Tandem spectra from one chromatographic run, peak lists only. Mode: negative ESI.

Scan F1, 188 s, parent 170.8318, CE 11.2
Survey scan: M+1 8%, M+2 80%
(125.027 15) / (128.880 16) / (130.962 24) / (151.195 6) / (154.895 18) / (170.832 100)

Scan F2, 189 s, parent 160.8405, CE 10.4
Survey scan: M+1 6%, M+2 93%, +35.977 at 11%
(125.877 4) / (142.890 36) / (143.863 32) / (160.839 100)

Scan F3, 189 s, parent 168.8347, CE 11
(102.999 15) / (103.037 8) / (104.992 29) / (124.961 33) / (125.005 34) / (126.876 9) / (132.867 8) / (134.857 67) /
(135.104 4) / (136.846 13) / (168.836 100)

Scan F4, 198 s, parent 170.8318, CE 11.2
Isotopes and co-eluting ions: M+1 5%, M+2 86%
(122.949 57) / (125.873 23) / (134.866 100) / (136.923 79) / (138.856 9) / (170.830 97)

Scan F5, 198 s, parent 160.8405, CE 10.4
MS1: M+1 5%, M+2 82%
(117.944 11) / (117.954 12) / (118.026 27) / (127.006 56) / (143.845 31) / (143.866 45) / (160.837 100)

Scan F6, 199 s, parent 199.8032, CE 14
(110.926 4) / (128.876 4) / (162.838 91) / (164.834 100) / (165.834 5) / (166.806 4) / (166.832 17) / (199.805 39)

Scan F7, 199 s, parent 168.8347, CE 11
(104.997 16) / (122.929 17) / (124.961 18) / (125.026 6) / (130.991 15) / (132.867 27) / (134.864 30) / (136.862 11) /
(168.835 100)

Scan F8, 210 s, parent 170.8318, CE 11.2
(101.004 10) / (103.015 19) / (126.856 18) / (130.964 8) / (136.862 41) / (136.935 36) / (142.998 35) / (170.833 100)

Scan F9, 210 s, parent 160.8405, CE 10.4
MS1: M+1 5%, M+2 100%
(160.818 23) / (160.839 100)

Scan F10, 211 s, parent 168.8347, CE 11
(110.882 6) / (125.873 15) / (126.878 13) / (132.849 21) / (134.841 19) / (134.864 78) / (136.861 6) / (142.990 13) /
(168.835 100)

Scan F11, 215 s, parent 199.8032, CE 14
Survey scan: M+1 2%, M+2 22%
(132.992 6) / (162.837 55) / (164.834 100) / (166.799 4) / (199.806 28)

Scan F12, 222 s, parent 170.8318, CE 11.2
(101.000 16) / (127.870 18) / (128.880 14) / (134.837 9) / (134.865 14) / (136.915 16) / (142.985 42) / (145.029 12) /
(145.042 10) / (170.829 100)

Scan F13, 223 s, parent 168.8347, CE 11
(125.013 14) / (125.919 4) / (126.864 8) / (128.880 12) / (134.863 26) / (168.836 100)

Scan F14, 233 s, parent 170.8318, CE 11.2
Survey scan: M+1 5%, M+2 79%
(126.879 100) / (134.869 52) / (135.173 33) / (136.931 20) / (140.895 19)

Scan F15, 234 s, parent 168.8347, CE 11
(112.908 19) / (124.945 21) / (126.027 29) / (126.922 33) / (128.870 23) / (132.863 4) / (134.853 24) / (134.885 21) /
(168.836 100)

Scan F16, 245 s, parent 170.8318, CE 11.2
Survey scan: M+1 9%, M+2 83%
(119.018 9) / (130.861 51) / (134.857 16) / (136.838 34) / (136.862 38) / (136.939 42) / (142.995 80) / (170.836 100)

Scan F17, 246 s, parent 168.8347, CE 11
(125.004 37) / (125.024 100) / (127.028 8) / (134.856 56) / (136.939 36) / (150.895 25) / (168.836 45)

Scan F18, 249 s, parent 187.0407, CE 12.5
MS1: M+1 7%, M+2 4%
(115.019 100) / (116.025 7) / (187.041 47)

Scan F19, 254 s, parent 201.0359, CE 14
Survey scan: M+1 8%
(109.013 5) / (112.003 5) / (112.994 7) / (114.971 9) / (116.007 8) / (128.900 17) / (129.012 7) / (130.984 12) /
(130.995 11) / (131.031 9) / (148.994 6) / (154.977 5) / (156.947 4) / (159.997 10) / (164.837 100) / (165.837 13) /
(166.812 9) / (166.832 15) / (184.988 5) / (187.957 31) / (187.992 47) / (189.994 9)

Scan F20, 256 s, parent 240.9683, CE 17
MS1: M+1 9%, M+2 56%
(101.025 8) / (116.996 5) / (150.907 11) / (150.938 21) / (151.869 8) / (152.907 12) / (152.952 100) / (153.956 7) /
(154.922 32) / (154.949 70) / (154.991 4) / (155.949 20) / (156.948 10) / (168.921 10) / (168.948 18) / (169.924 5) /
(170.890 12) / (170.942 12) / (178.915 5) / (178.966 4) / (196.856 7) / (222.939 5)

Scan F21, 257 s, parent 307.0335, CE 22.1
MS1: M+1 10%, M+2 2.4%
(113.961 6) / (127.973 4) / (128.986 44) / (129.984 4) / (130.963 7) / (134.945 5) / (140.987 17) / (143.001 81) /
(143.983 14) / (145.987 6) / (154.936 5) / (174.809 4) / (198.898 6) / (200.942 23) / (200.967 32) / (203.010 4) /
(212.975 8) / (213.945 5) / (214.985 100) / (215.992 23) / (216.977 28) / (217.000 32) / (218.007 9) / (218.981 7) /
(226.997 5) / (289.800 6) / (307.029 11)

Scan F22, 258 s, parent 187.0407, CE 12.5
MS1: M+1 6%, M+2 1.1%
(115.020 100) / (116.022 4) / (117.022 5) / (187.043 40)

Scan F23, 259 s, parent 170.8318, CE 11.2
(142.999 17) / (150.994 20) / (170.831 100)

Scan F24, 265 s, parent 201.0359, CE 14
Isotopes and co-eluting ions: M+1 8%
(114.941 9) / (116.004 10) / (128.003 7) / (148.990 16) / (156.949 8) / (156.974 10) / (159.004 5) / (159.028 7) /
(159.994 13) / (160.898 25) / (160.913 6) / (163.809 10) / (164.807 36) / (164.836 100) / (165.833 20) / (166.813 22) /
(166.832 39) / (184.846 10) / (187.957 22) / (187.992 21) / (188.987 7) / (201.035 8)

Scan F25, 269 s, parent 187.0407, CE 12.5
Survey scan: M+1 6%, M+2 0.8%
(114.021 4) / (115.019 100) / (116.022 9) / (117.025 5) / (187.043 42)

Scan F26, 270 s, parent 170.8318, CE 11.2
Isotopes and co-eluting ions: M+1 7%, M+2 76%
(126.966 13) / (127.024 10) / (129.056 23) / (130.944 11) / (130.967 26) / (136.923 30) / (136.934 19) / (146.000 6) /
(170.835 100)

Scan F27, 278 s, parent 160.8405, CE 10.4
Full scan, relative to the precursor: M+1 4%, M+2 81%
(118.016 15) / (118.030 14) / (119.016 14) / (124.865 19) / (124.887 6) / (129.842 9) / (134.001 16) / (143.833 24) /
(144.869 19) / (160.841 100)

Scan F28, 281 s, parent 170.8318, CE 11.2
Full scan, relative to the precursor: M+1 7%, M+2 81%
(109.017 26) / (128.832 6) / (130.966 19) / (136.866 10) / (170.829 100)

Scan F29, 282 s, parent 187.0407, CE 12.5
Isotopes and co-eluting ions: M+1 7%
(102.949 17) / (113.997 7) / (115.010 82) / (115.019 88) / (116.026 25) / (118.997 15) / (120.991 13) / (144.903 4) /
(144.946 23) / (156.952 10) / (158.829 11) / (187.040 100)

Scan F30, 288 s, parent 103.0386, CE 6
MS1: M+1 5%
(103.040 100)

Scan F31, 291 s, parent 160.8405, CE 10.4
(103.032 88) / (103.133 19) / (118.026 61) / (118.975 41) / (129.854 69) / (134.987 100) / (142.895 51) / (144.896 46) /
(148.025 71) / (160.837 98)

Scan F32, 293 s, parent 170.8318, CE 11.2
(105.866 15) / (115.025 17) / (125.846 10) / (131.075 100)

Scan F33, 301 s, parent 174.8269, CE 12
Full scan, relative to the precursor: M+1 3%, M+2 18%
(102.963 12) / (104.972 19) / (119.019 19) / (119.994 12) / (128.990 8) / (130.965 96) / (132.995 18) / (133.024 13) /
(141.849 13) / (142.994 14) / (174.827 100)

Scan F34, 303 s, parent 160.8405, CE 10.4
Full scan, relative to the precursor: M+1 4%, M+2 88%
(113.873 17) / (118.009 37) / (119.008 16) / (125.990 5) / (127.872 12) / (129.866 13) / (160.840 100)

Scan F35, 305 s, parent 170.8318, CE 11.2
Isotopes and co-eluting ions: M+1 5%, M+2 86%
(128.031 94) / (134.865 79) / (136.858 20) / (136.919 17) / (170.832 100)

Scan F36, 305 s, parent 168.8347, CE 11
(110.905 23) / (111.893 21) / (124.017 31) / (125.024 54) / (134.841 21) / (142.995 40) / (168.835 100)

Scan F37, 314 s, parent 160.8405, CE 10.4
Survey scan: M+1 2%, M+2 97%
(118.030 100) / (119.035 19) / (142.878 47) / (144.870 46)

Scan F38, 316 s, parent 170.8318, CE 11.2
(111.084 34) / (126.876 35) / (126.955 26) / (136.861 13) / (170.833 100)

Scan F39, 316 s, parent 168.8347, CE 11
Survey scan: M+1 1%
(125.025 97) / (126.866 18) / (134.861 24) / (168.837 100)

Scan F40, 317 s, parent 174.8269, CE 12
(101.006 17) / (117.037 10) / (119.016 16) / (119.024 16) / (129.026 32) / (130.941 43) / (130.965 80) / (134.954 16) /
(134.970 8) / (136.862 7) / (138.943 23) / (156.935 15) / (174.825 100)

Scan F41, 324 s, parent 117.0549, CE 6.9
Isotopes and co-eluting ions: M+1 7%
(100.920 18) / (117.057 100)

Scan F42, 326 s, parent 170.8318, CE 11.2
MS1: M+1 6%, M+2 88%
(104.029 23) / (127.917 2) / (134.857 10) / (136.865 13) / (136.939 16) / (170.833 100)

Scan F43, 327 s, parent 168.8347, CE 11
(125.011 12) / (126.027 6) / (132.847 15) / (132.868 44) / (134.866 67) / (141.980 9) / (144.046 34) / (168.836 100)

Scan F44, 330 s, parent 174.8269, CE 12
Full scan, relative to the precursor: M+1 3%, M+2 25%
(102.966 24) / (102.987 16) / (109.843 5) / (119.015 27) / (130.947 61) / (130.964 55) / (132.991 18) / (135.039 14) /
(158.838 8) / (174.824 100)

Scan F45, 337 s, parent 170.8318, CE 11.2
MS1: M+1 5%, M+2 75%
(100.944 11) / (102.966 27) / (170.833 100)

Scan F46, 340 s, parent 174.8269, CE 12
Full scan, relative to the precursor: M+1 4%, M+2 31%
(101.011 17) / (119.014 29) / (129.038 16) / (130.947 36) / (130.966 100) / (132.944 32) / (149.019 22) / (174.829 65)

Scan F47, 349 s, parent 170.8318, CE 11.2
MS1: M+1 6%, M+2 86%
(127.115 2) / (136.842 10) / (170.831 100)

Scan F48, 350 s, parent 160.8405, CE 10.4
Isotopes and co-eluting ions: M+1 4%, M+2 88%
(118.019 47) / (144.866 33) / (160.842 100)

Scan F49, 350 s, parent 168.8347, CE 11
(125.024 100) / (134.843 20) / (151.135 10) / (168.836 72)

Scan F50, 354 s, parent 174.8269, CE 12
(101.008 7) / (104.025 8) / (121.022 27) / (130.947 23) / (130.965 14) / (131.959 46) / (146.956 24) / (174.829 100)

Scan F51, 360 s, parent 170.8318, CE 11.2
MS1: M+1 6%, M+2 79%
(130.967 8) / (136.935 5) / (170.829 100)

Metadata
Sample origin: Homo sapiens
Acquired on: Agilent 6550 QTOF
Preparation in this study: Chloroform-methanol (2:1) extraction split into aqueous and organic fractions, reconstituted in methanol-water with reserpine internal standard; HILIC and RPLC on Agilent 6550 Q-TOF, positive and negative ionization.
Sample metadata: material: follicular fluid; method: HILIC negative mode; fertility status: Control; sample source: Follicular fluid
Dataset: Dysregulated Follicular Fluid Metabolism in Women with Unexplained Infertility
